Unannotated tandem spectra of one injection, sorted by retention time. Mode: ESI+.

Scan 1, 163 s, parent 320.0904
"m/z (Th)","norm. int."
"98.9767","36"
"116.9860","21"
"134.9931","16"
"159.0019","26"
"159.0780","18"
"167.0712","34"
"181.0797","17"
"187.0771","22"
"188.9884","14"
"189.0901","19"
"192.0422","14"
"199.1335","100"
"200.1374","19"
"218.0931","17"
"221.1153","17"
"230.0674","17"
"231.1044","18"
"249.1098","74"
"271.0492","23"
"289.0522","16"
"290.0921","16"
"318.2255","27"

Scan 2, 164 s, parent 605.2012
"m/z (Th)","norm. int."
"193.0124","16"
"237.0281","15"
"241.0839","17"
"249.1094","22"
"251.1272","16"
"280.0979","12"
"435.0004","17"
"443.1640","19"
"444.1322","15"
"445.1306","12"
"445.1828","32"
"468.8124","17"
"477.1354","13"
"513.1564","13"
"517.0848","15"
"521.1855","37"
"525.6705","12"
"590.1878","19"
"591.4634","14"
"602.2148","60"
"602.7134","100"
"603.2344","26"

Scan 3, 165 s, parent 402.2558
"m/z (Th)","norm. int."
"103.0094","2"
"103.0749","16"
"103.1030","2"
"117.0889","2"
"133.0839","11"
"147.1013","8"
"177.1120","6"
"191.1261","4"
"222.1404","2"
"235.1521","7"
"253.1573","4"
"283.2119","2"
"297.1868","4"
"342.2181","2"
"348.0342","2"
"353.2118","2"
"365.0340","2"
"365.2105","2"
"385.2414","100"
"385.2987","2"
"386.2480","21"
"387.2519","4"

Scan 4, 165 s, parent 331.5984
"m/z (Th)","norm. int."
"85.0301","18"
"117.0697","20"
"161.0087","19"
"161.0564","17"
"181.0433","22"
"201.0823","27"
"204.0791","17"
"212.0728","21"
"219.0132","19"
"221.0827","19"
"230.0668","19"
"239.0755","18"
"257.0805","20"
"260.9197","15"
"294.9153","17"
"298.8857","21"
"299.0630","33"
"308.0626","17"
"311.0915","24"
"312.1034","16"
"320.0980","100"
"320.2265","23"

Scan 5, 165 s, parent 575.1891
"m/z (Th)","norm. int."
"171.0196","89"
"175.0698","56"
"191.0647","51"
"219.1036","55"
"245.0537","54"
"254.0348","63"
"283.0867","63"
"287.0659","100"
"291.0813","52"
"350.0515","75"
"388.9149","72"
"404.1755","61"
"436.0374","60"
"443.1266","59"
"462.1162","66"
"491.1488","77"
"513.9986","59"
"531.4995","52"
"532.1450","53"
"560.1792","52"
"572.6956","64"
"573.2047","87"

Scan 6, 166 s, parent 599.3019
"m/z (Th)","norm. int."
"188.0432","61"
"205.0543","78"
"249.1052","60"
"250.1140","64"
"265.1431","53"
"289.1039","53"
"303.0088","51"
"313.1259","50"
"333.0907","50"
"354.0519","59"
"379.2580","53"
"385.2723","72"
"417.1199","50"
"417.8280","67"
"439.1740","52"
"447.8200","100"
"462.1076","70"
"477.1423","47"
"520.2576","58"
"539.9700","61"
"561.1932","47"
"576.9818","61"

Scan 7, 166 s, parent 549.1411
"m/z (Th)","norm. int."
"120.0571","45"
"181.0389","54"
"218.0581","40"
"228.8966","76"
"244.0856","76"
"249.0106","71"
"252.8745","43"
"290.0898","50"
"308.7906","54"
"332.9664","45"
"351.1500","53"
"390.9085","45"
"442.8466","41"
"465.7600","45"
"486.0012","37"
"491.7969","38"
"511.0641","41"
"526.9868","50"
"527.0086","45"
"541.7545","47"
"546.2045","100"
"547.3372","43"

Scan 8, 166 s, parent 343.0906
"m/z (Th)","norm. int."
"103.0775","9"
"162.0638","16"
"181.0500","100"
"183.0525","11"
"255.0568","20"
"262.1343","30"
"287.0450","18"
"288.9558","11"
"292.0536","25"
"295.1125","21"
"297.1683","18"
"312.0086","5"
"313.0705","23"
"320.1107","21"
"325.0842","11"
"326.0102","7"
"327.1467","6"
"341.1320","13"
"341.1942","12"
"341.2851","24"
"343.0927","13"

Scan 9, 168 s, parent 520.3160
"m/z (Th)","norm. int."
"147.0661","28"
"186.9838","21"
"208.9987","19"
"259.9467","23"
"263.0963","20"
"276.1337","20"
"332.9936","19"
"351.4215","17"
"371.2169","16"
"373.7680","20"
"376.9950","25"
"395.4875","33"
"397.1106","18"
"399.1203","19"
"479.1967","20"
"498.5119","31"
"498.9832","31"
"503.3015","100"
"507.4860","26"
"507.5121","53"
"509.9983","16"
"516.5111","30"

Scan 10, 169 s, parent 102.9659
"m/z (Th)","norm. int."
"79.0536","13"
"84.9585","100"
"88.0209","41"
"97.0247","4"
"102.9671","62"

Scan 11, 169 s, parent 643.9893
"m/z (Th)","norm. int."
"208.1038","62"
"243.0175","67"
"309.0777","63"
"344.4243","90"
"361.0760","51"
"386.4651","77"
"387.1796","75"
"394.0025","80"
"403.1780","54"
"440.0135","100"
"452.1585","97"
"473.9188","64"
"475.1283","55"
"517.3365","46"
"518.7949","61"
"538.0948","83"
"546.7821","46"
"550.9892","64"
"557.5278","61"
"595.2198","55"
"597.1990","59"
"642.2253","51"

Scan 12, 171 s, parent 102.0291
"m/z (Th)","norm. int."
"88.0207","100"
"90.5214","33"
"95.6573","5"

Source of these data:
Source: Homo sapiens
Instrument: maXis
Preparation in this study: Skin swabbed with moist swab (50% ethanol), extracted in ethanol-water 1:1, internal standards sulfadimethoxine and sulfachloropyridazine; reverse phase C18, ESI positive, maXis QTOF.
Clinical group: healthy
Material: facial skin swab
Extract: ethanol-water 1:1
Method: C18 reverse phase, ESI positive, maXis
Study: Shiseido skin samples
